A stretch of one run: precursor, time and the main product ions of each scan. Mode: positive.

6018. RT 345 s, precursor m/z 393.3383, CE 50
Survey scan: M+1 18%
110.892; 22 | 190.788; 21 | 202.066; 19 | 278.184; 25 | 322.255; 100

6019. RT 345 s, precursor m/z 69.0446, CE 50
51.402; 18 | 52.801; 18 | 61.868; 17 | 69.045; 100

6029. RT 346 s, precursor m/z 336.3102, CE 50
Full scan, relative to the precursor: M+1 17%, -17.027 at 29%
72.816; 85 | 94.497; 85 | 95.296; 80 | 97.920; 99 | 100.222; 81 | 105.425; 83 | 160.951; 86 | 304.409; 100

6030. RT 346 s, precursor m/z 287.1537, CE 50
81.070; 40 | 97.005; 59 | 121.855; 29 | 157.024; 33 | 177.068; 98 | 180.081; 100 | 181.087; 28 | 246.894; 28

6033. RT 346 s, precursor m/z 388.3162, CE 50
102.127; 92 | 130.023; 97 | 182.991; 87 | 294.018; 100

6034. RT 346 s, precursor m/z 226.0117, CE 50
60.314; 78 | 71.146; 85 | 82.490; 100 | 111.678; 83 | 117.509; 85 | 161.904; 83

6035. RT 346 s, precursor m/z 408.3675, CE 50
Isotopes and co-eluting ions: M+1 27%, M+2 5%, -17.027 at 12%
50.462; 100 | 197.841; 98

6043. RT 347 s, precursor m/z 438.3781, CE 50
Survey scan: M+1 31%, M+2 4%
89.060; 100 | 133.086; 61 | 236.237; 68 | 371.426; 81

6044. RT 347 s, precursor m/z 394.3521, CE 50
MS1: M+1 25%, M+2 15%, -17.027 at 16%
66.995; 54 | 210.768; 61 | 282.354; 60 | 323.255; 100 | 394.347; 75

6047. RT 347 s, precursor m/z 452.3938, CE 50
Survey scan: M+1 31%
84.817; 88 | 103.882; 95 | 116.202; 90 | 132.849; 100 | 170.410; 90 | 238.293; 85 | 297.622; 90

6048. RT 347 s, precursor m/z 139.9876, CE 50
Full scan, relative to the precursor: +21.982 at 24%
57.935; 60 | 58.058; 38 | 104.445; 40 | 116.972; 100 | 132.760; 43

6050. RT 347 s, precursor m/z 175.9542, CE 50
43.435; 76 | 46.401; 87 | 53.913; 73 | 64.625; 100 | 72.105; 75 | 162.639; 81

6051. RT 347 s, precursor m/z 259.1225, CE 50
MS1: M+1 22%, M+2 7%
52.717; 41 | 76.277; 56 | 85.523; 43 | 167.073; 100

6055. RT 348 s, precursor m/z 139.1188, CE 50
47.053; 12 | 57.907; 6 | 74.087; 10 | 81.102; 7 | 92.110; 100 | 121.039; 14

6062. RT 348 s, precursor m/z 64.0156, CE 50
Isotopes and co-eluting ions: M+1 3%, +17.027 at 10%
41.020; 90 | 59.235; 73 | 60.935; 100

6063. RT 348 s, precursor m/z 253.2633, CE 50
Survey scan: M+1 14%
71.614; 19 | 156.582; 18 | 166.926; 20 | 184.720; 22 | 187.024; 21 | 187.247; 21 | 228.423; 23 | 253.263; 100

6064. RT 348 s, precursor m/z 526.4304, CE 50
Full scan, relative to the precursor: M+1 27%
80.393; 63 | 89.060; 100 | 94.811; 60 | 199.233; 67 | 241.552; 65

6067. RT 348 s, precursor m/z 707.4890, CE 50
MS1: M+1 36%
95.129; 82 | 177.865; 91 | 178.907; 76 | 367.804; 76 | 504.674; 100 | 688.500; 83

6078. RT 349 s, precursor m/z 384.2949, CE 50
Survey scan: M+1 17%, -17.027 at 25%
58.167; 96 | 59.786; 76 | 125.286; 100 | 131.531; 90 | 132.512; 84

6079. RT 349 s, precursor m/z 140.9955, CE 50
43.076; 65 | 51.214; 66 | 63.947; 68 | 104.132; 76 | 107.226; 64 | 117.970; 100

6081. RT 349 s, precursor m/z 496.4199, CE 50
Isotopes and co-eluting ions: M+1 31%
64.177; 86 | 79.634; 100 | 87.570; 89 | 89.060; 98 | 117.588; 95 | 120.029; 93 | 124.514; 96 | 169.375; 95 | 362.294; 92

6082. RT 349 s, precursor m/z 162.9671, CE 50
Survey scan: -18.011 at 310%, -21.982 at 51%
42.089; 90 | 58.822; 85 | 60.348; 100 | 69.839; 84 | 108.243; 79

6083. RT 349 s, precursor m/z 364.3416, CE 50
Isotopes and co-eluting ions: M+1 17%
52.976; 76 | 58.965; 92 | 64.080; 77 | 73.995; 100 | 80.923; 80 | 94.937; 79 | 131.831; 86 | 242.885; 84 | 249.749; 82 | 301.118; 80 | 312.720; 93 | 313.229; 81 | 342.073; 78 | 344.289; 81

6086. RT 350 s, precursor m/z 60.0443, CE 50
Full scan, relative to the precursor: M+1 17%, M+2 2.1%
42.034; 2 | 43.018; 33 | 60.044; 100

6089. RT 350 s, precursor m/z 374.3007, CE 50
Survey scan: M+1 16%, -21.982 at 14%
50.074; 95 | 68.884; 100 | 93.945; 100 | 226.903; 96 | 330.178; 95

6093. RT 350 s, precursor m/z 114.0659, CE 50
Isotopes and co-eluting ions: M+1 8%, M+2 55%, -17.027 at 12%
44.049; 100 | 76.948; 20 | 114.066; 94

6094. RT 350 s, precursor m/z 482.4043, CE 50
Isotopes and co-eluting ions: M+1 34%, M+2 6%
54.834; 63 | 59.416; 65 | 60.253; 73 | 60.631; 70 | 62.828; 67 | 77.718; 67 | 89.060; 100 | 117.354; 84 | 122.498; 88 | 133.086; 73 | 247.460; 88 | 265.884; 72 | 267.535; 96

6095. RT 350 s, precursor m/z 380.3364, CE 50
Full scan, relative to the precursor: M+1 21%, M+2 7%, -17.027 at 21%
69.435; 88 | 140.719; 80 | 145.487; 95 | 202.253; 96 | 265.519; 100

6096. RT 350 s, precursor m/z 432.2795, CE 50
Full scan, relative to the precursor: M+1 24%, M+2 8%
56.034; 92 | 56.233; 95 | 64.607; 88 | 72.173; 89 | 82.549; 89 | 83.666; 85 | 89.060; 91 | 92.937; 90 | 94.645; 100 | 133.572; 88 | 137.362; 83

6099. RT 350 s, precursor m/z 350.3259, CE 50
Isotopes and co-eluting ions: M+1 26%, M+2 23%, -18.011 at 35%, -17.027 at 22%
89.061; 92 | 197.081; 100

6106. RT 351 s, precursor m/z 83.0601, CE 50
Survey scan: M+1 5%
42.034; 100 | 83.060; 30

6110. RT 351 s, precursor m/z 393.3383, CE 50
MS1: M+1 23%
53.530; 13 | 54.888; 15 | 63.380; 15 | 74.642; 15 | 85.252; 15 | 125.693; 14 | 251.166; 20 | 322.251; 100 | 359.431; 14

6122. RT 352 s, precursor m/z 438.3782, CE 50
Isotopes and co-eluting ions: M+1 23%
59.536; 88 | 103.223; 98 | 194.889; 100

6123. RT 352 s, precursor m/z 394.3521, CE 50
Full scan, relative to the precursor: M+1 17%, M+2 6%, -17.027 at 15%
89.060; 56 | 183.778; 54 | 268.078; 53 | 323.257; 100 | 394.348; 52

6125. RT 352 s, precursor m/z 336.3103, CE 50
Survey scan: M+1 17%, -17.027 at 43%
52.927; 87 | 58.419; 81 | 73.083; 84 | 75.524; 100 | 103.826; 96 | 112.397; 81 | 116.853; 83

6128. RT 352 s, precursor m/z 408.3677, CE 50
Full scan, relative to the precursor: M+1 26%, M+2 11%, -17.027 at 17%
206.095; 83 | 263.777; 90 | 275.262; 100 | 345.109; 97

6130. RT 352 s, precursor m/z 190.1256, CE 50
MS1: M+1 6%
47.430; 91 | 60.957; 100 | 76.475; 100 | 86.406; 95 | 86.421; 81 | 104.308; 84 | 120.540; 80 | 140.501; 90 | 165.696; 81

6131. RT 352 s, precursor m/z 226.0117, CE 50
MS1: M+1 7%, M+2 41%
59.897; 76 | 94.230; 85 | 108.829; 75 | 126.570; 74 | 168.205; 100

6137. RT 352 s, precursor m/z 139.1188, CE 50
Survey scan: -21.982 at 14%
74.087; 17 | 76.906; 10 | 84.973; 10 | 92.110; 88 | 121.040; 31 | 139.123; 100

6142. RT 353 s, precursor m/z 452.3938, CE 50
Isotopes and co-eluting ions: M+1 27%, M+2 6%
53.957; 57 | 70.007; 52 | 89.060; 100 | 114.002; 56 | 114.991; 55 | 119.140; 54 | 168.100; 52 | 388.132; 55

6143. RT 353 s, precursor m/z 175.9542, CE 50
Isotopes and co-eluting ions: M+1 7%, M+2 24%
40.479; 72 | 41.806; 75 | 59.287; 79 | 60.745; 84 | 74.262; 80 | 93.902; 100 | 111.667; 87 | 118.551; 83

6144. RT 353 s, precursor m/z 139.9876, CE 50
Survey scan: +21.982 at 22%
57.935; 53 | 80.036; 41 | 116.972; 100 | 139.988; 37

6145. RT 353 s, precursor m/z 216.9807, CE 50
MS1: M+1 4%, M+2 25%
59.097; 100 | 59.128; 87 | 62.323; 94 | 78.571; 89 | 115.068; 100 | 139.021; 94

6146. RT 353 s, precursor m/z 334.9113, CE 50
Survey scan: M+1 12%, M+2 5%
98.414; 100 | 102.182; 91

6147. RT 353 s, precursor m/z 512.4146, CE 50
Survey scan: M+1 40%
59.845; 71 | 88.672; 72 | 89.059; 100 | 94.240; 81 | 98.305; 76 | 104.975; 74 | 106.765; 70 | 116.927; 71 | 223.695; 81

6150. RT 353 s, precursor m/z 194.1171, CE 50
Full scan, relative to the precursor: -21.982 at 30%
45.033; 100 | 87.887; 10 | 89.060; 35 | 136.047; 18

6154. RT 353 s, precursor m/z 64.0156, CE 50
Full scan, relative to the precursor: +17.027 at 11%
43.932; 100 | 44.194; 99

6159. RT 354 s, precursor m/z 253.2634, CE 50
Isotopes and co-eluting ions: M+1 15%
53.585; 25 | 64.100; 27 | 111.019; 26 | 117.023; 26 | 253.264; 100

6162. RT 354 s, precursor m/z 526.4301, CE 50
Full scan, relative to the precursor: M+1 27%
84.975; 55 | 89.059; 100 | 249.135; 58 | 341.914; 64 | 498.202; 65

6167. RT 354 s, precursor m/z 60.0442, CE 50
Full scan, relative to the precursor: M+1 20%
42.034; 2 | 43.018; 37 | 60.044; 100

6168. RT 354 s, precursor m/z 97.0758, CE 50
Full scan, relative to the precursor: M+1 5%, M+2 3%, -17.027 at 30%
90.771; 8 | 97.076; 100

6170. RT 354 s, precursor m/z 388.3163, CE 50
59.060; 79 | 89.060; 100 | 131.914; 65 | 223.832; 64

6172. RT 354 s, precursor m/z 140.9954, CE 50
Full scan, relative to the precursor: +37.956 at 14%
54.690; 44 | 117.970; 100 | 126.680; 50

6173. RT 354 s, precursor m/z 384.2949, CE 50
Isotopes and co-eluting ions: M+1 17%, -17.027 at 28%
61.313; 100 | 73.110; 100 | 99.071; 86 | 376.935; 91

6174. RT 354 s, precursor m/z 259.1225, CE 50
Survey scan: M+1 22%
50.001; 37 | 63.314; 36 | 75.112; 38 | 122.163; 38 | 167.073; 100

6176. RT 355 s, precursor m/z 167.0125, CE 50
49.392; 73 | 82.589; 89 | 84.960; 100 | 156.878; 84

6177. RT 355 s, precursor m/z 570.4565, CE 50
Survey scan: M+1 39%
89.059; 97 | 299.358; 100 | 397.186; 93

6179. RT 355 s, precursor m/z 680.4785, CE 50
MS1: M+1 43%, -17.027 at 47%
81.762; 98 | 101.692; 89 | 149.926; 100 | 187.847; 98

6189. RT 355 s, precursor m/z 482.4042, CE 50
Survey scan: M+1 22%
80.152; 100 | 195.183; 86 | 239.593; 100 | 297.345; 79 | 433.484; 95

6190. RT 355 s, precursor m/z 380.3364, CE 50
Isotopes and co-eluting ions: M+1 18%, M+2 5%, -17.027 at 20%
61.256; 74 | 106.597; 68 | 113.829; 69 | 144.378; 100 | 367.828; 69

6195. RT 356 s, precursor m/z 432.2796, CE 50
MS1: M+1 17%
56.055; 84 | 89.060; 91 | 94.925; 93 | 163.910; 100 | 339.142; 92

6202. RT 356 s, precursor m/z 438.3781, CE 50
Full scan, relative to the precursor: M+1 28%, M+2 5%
50.702; 48 | 57.636; 57 | 89.060; 100 | 94.936; 73

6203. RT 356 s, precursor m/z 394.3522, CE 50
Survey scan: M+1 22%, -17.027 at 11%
77.975; 56 | 78.076; 58 | 89.060; 52 | 323.258; 100 | 394.349; 90

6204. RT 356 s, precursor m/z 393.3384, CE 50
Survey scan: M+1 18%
85.078; 14 | 217.020; 14 | 222.800; 14 | 236.144; 17 | 250.160; 27 | 251.167; 22 | 322.252; 100

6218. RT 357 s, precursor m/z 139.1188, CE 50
78.101; 11 | 92.110; 100 | 121.039; 29

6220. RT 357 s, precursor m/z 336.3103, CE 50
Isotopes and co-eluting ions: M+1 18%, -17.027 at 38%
52.240; 99 | 70.661; 89 | 101.811; 100 | 168.038; 95 | 206.260; 93

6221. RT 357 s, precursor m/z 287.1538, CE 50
84.029; 28 | 88.989; 25 | 97.005; 26 | 99.080; 27 | 110.916; 26 | 177.068; 83 | 180.081; 100 | 205.880; 29

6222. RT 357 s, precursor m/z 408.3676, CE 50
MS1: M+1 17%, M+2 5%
61.083; 73 | 83.974; 76 | 145.040; 82 | 288.848; 80 | 329.863; 100 | 351.121; 83

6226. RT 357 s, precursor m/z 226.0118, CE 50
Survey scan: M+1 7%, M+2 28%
52.769; 100 | 93.256; 82 | 100.588; 90 | 207.248; 92

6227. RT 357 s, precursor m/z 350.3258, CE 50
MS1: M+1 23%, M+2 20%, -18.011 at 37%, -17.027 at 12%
94.863; 90 | 148.827; 100 | 244.817; 89 | 323.748; 93

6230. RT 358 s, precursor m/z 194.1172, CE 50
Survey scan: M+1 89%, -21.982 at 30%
58.065; 32 | 107.049; 31 | 135.044; 100 | 194.117; 53

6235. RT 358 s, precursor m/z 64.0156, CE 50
41.970; 92 | 42.104; 89 | 44.480; 88 | 58.746; 100

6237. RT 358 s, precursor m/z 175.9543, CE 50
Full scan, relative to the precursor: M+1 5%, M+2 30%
44.967; 79 | 57.950; 87 | 59.024; 82 | 67.073; 94 | 90.103; 84 | 93.902; 80 | 95.099; 85 | 105.104; 84 | 116.934; 83 | 132.081; 80 | 133.065; 81 | 141.162; 85 | 160.934; 94 | 175.956; 100

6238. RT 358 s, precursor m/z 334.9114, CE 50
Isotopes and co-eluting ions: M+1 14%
50.049; 88 | 66.315; 100 | 67.026; 93 | 94.928; 90 | 106.590; 96

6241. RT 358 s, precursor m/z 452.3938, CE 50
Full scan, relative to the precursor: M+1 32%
83.325; 100

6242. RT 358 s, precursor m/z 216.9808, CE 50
60.375; 100 | 60.793; 98 | 79.863; 100

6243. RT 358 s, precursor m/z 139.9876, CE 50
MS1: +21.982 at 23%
57.935; 83 | 116.972; 100 | 137.109; 48 | 139.988; 44

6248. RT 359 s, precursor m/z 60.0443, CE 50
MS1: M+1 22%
42.034; 2 | 43.018; 35 | 60.044; 100

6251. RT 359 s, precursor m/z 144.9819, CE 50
62.929; 48 | 100.076; 27 | 121.966; 100 | 144.982; 33

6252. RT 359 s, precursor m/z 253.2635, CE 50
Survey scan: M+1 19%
60.956; 18 | 90.073; 20 | 139.130; 18 | 253.263; 100

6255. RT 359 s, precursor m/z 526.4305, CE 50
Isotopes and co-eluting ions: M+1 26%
89.060; 100 | 180.114; 51 | 410.712; 46 | 416.163; 45

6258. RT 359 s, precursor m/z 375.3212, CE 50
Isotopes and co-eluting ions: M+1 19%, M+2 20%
62.672; 100 | 73.820; 99 | 76.150; 91 | 83.350; 88 | 124.151; 96 | 124.479; 88 | 189.222; 89 | 243.867; 100

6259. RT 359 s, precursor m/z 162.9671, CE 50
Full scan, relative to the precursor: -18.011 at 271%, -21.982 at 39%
45.362; 96 | 62.770; 100 | 71.476; 88 | 87.150; 92 | 132.080; 98 | 160.314; 94

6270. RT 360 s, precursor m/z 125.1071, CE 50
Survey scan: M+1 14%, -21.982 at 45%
58.224; 12 | 63.027; 11 | 65.109; 13 | 80.827; 11 | 125.107; 100

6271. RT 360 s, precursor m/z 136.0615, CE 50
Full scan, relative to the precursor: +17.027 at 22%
52.441; 12 | 136.062; 100

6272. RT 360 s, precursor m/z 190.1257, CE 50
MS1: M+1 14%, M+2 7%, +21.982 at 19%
56.486; 92 | 67.618; 87 | 83.351; 82 | 99.401; 92 | 190.126; 100

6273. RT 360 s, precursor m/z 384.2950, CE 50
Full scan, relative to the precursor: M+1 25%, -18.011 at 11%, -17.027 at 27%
54.060; 74 | 59.049; 100 | 69.197; 62 | 69.840; 75

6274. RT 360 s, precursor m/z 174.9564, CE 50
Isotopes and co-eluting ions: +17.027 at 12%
41.192; 87 | 42.899; 100 | 44.231; 82 | 47.794; 82 | 48.955; 97 | 53.295; 91 | 88.789; 83

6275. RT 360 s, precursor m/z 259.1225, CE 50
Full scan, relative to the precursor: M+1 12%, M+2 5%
62.302; 48 | 74.637; 42 | 97.424; 58 | 116.778; 48 | 127.598; 42 | 167.074; 100

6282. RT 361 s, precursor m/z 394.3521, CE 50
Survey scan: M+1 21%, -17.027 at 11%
146.033; 68 | 285.270; 61 | 313.854; 69 | 323.255; 100

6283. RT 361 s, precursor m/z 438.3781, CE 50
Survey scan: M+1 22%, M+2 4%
51.545; 80 | 60.322; 80 | 66.693; 100 | 78.513; 84 | 89.060; 98

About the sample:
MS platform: Thermo Orbitrap Exploris 240
Sample: run type: blank
Title: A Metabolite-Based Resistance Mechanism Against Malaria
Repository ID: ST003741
